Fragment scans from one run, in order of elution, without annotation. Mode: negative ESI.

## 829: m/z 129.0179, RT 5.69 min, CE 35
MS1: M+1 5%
| m/z | rel. int. |
|---|---|
| 57.0332 | 320 |
| 58.9925 | 468 |
| 67.0175 | 999 |
| 68.9943 | 463 |
| 71.0124 | 164 |
| 83.0126 | 68 |
| 85.0281 | 201 |
| 99.0072 | 64 |
| 129.0177 | 143 |

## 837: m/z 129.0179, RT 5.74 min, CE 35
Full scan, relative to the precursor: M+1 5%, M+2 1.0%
| m/z | rel. int. |
|---|---|
| 60.9119 | 196 |
| 71.0128 | 236 |
| 74.0232 | 743 |
| 87.0437 | 988 |
| 87.0549 | 999 |
| 101.0234 | 424 |

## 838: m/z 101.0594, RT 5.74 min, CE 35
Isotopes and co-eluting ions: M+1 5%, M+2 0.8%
| m/z | rel. int. |
|---|---|
| 59.0124 | 999 |
| 65.8887 | 442 |
| 67.2038 | 390 |
| 70.3976 | 441 |
| 81.4951 | 541 |
| 82.6148 | 461 |
| 86.0647 | 417 |

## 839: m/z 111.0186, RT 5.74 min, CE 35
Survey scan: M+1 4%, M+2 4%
| m/z | rel. int. |
|---|---|
| 51.9562 | 124 |
| 61.9269 | 166 |
| 68.9943 | 999 |
| 76.9683 | 189 |
| 99.0850 | 169 |

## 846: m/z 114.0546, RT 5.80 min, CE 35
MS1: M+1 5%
| m/z | rel. int. |
|---|---|
| 66.0334 | 16 |
| 86.0232 | 13 |
| 114.0546 | 999 |

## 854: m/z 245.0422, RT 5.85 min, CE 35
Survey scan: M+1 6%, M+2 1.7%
| m/z | rel. int. |
|---|---|
| 78.9576 | 397 |
| 96.9681 | 34 |
| 152.9944 | 999 |
| 171.0051 | 496 |
| 245.0424 | 476 |

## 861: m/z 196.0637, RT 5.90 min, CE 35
| m/z | rel. int. |
|---|---|
| 79.9559 | 239 |
| 84.9508 | 123 |
| 150.9908 | 134 |
| 159.1599 | 103 |
| 160.8408 | 375 |
| 196.0633 | 999 |

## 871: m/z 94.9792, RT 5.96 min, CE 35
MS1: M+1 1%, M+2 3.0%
| m/z | rel. int. |
|---|---|
| 76.9686 | 999 |
| 94.9792 | 786 |

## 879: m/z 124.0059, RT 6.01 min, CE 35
| m/z | rel. int. |
|---|---|
| 79.9559 | 464 |
| 124.0061 | 999 |

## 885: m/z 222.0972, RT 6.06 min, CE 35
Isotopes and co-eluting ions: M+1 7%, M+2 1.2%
| m/z | rel. int. |
|---|---|
| 57.0332 | 61 |
| 59.0124 | 72 |
| 59.9838 | 91 |
| 60.9917 | 999 |
| 71.0123 | 136 |
| 73.0281 | 351 |
| 83.0124 | 53 |
| 87.0073 | 97 |
| 101.0230 | 395 |
| 130.0496 | 113 |

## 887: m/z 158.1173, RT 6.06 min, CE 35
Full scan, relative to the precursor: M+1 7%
| m/z | rel. int. |
|---|---|
| 128.0702 | 12 |
| 158.1173 | 999 |

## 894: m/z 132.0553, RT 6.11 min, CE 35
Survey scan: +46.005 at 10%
| m/z | rel. int. |
|---|---|
| 51.8493 | 482 |
| 60.5531 | 530 |
| 61.0975 | 606 |
| 64.8453 | 523 |
| 69.2659 | 616 |
| 91.1256 | 679 |
| 93.0699 | 563 |
| 99.3164 | 643 |
| 106.0397 | 999 |
| 109.4865 | 618 |

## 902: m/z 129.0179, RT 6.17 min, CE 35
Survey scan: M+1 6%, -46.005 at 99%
| m/z | rel. int. |
|---|---|
| 51.6917 | 284 |
| 51.7537 | 293 |
| 53.4943 | 312 |
| 57.1855 | 286 |
| 59.0124 | 545 |
| 60.3018 | 259 |
| 87.0436 | 999 |

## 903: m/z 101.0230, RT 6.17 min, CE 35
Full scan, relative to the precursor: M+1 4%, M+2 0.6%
| m/z | rel. int. |
|---|---|
| 50.1092 | 536 |
| 59.0125 | 999 |
| 62.5856 | 579 |
| 76.4691 | 559 |
| 93.3876 | 625 |

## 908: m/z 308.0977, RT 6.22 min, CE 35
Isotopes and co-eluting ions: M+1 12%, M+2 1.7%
| m/z | rel. int. |
|---|---|
| 87.0073 | 999 |
| 98.0597 | 163 |
| 170.0445 | 107 |

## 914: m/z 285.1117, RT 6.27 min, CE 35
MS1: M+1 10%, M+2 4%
| m/z | rel. int. |
|---|---|
| 79.9558 | 49 |
| 124.0060 | 999 |

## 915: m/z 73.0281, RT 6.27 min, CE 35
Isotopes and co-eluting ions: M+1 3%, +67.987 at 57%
| m/z | rel. int. |
|---|---|
| 51.0457 | 69 |
| 51.4562 | 71 |
| 56.3684 | 73 |
| 67.1036 | 81 |
| 71.0124 | 127 |
| 73.0281 | 999 |

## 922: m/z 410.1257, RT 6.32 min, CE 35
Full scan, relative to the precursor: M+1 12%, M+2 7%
| m/z | rel. int. |
|---|---|
| 79.9558 | 45 |
| 124.0060 | 999 |
| 126.0018 | 32 |

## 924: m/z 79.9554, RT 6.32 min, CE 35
| m/z | rel. int. |
|---|---|
| 79.9559 | 999 |

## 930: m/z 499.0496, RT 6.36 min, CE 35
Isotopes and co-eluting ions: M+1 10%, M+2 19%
| m/z | rel. int. |
|---|---|
| 124.0060 | 999 |

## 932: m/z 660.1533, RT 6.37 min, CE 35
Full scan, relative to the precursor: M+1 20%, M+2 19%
| m/z | rel. int. |
|---|---|
| 124.0060 | 999 |
| 126.0016 | 36 |

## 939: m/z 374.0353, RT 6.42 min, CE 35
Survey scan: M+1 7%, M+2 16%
| m/z | rel. int. |
|---|---|
| 79.9558 | 34 |
| 124.0060 | 999 |

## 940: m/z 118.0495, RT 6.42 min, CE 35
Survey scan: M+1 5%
| m/z | rel. int. |
|---|---|
| 72.0077 | 999 |
| 74.0233 | 959 |
| 118.0495 | 399 |

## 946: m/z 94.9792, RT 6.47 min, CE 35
| m/z | rel. int. |
|---|---|
| 76.9686 | 999 |
| 94.9792 | 718 |

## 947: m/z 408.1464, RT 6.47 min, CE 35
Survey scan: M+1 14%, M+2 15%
| m/z | rel. int. |
|---|---|
| 73.9716 | 44 |
| 74.8057 | 42 |
| 75.2881 | 44 |
| 79.9555 | 56 |
| 84.3881 | 52 |
| 124.0061 | 999 |
| 317.6216 | 51 |

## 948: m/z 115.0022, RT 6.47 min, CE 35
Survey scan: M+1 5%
| m/z | rel. int. |
|---|---|
| 59.0125 | 34 |
| 71.0124 | 29 |
| 72.9918 | 21 |
| 87.0073 | 999 |
| 115.0023 | 31 |

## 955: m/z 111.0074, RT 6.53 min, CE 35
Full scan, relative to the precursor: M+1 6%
| m/z | rel. int. |
|---|---|
| 57.0333 | 95 |
| 68.9943 | 663 |
| 69.0332 | 98 |
| 71.0125 | 178 |
| 72.9916 | 103 |
| 83.0123 | 119 |
| 84.0200 | 91 |
| 85.0280 | 999 |
| 89.9073 | 87 |
| 90.9840 | 69 |

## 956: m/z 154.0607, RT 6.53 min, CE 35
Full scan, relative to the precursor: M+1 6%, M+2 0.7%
| m/z | rel. int. |
|---|---|
| 67.0288 | 33 |
| 72.0077 | 61 |
| 80.0366 | 23 |
| 81.0444 | 57 |
| 93.0444 | 387 |
| 108.0553 | 66 |
| 109.0392 | 32 |
| 110.0709 | 147 |
| 118.0395 | 18 |
| 134.0349 | 9 |
| 136.0501 | 53 |
| 137.0342 | 353 |
| 151.0372 | 9 |
| 154.0608 | 999 |

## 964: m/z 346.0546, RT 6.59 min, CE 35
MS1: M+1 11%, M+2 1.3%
| m/z | rel. int. |
|---|---|
| 78.9576 | 999 |
| 96.9682 | 341 |
| 134.0458 | 143 |
| 138.9787 | 23 |
| 150.9787 | 44 |
| 211.0006 | 21 |
| 346.0555 | 39 |

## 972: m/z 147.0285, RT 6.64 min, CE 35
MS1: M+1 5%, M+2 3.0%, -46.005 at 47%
| m/z | rel. int. |
|---|---|
| 50.0719 | 444 |
| 59.0124 | 844 |
| 71.0122 | 999 |
| 108.9897 | 656 |
| 121.0279 | 586 |

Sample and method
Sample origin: Mus musculus
Mass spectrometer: Thermo Q Exactive Orbitrap
Study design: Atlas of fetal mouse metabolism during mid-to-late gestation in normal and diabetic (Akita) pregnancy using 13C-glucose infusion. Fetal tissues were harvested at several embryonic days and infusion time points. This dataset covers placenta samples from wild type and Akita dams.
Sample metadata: method: HILIC, polarity switching, 13C-glucose tracing; material: placenta; genotype: wild type; chromatography: HILIC; SeQuant ZIC-HILIC (150 x 2.1mm,5um)
Title: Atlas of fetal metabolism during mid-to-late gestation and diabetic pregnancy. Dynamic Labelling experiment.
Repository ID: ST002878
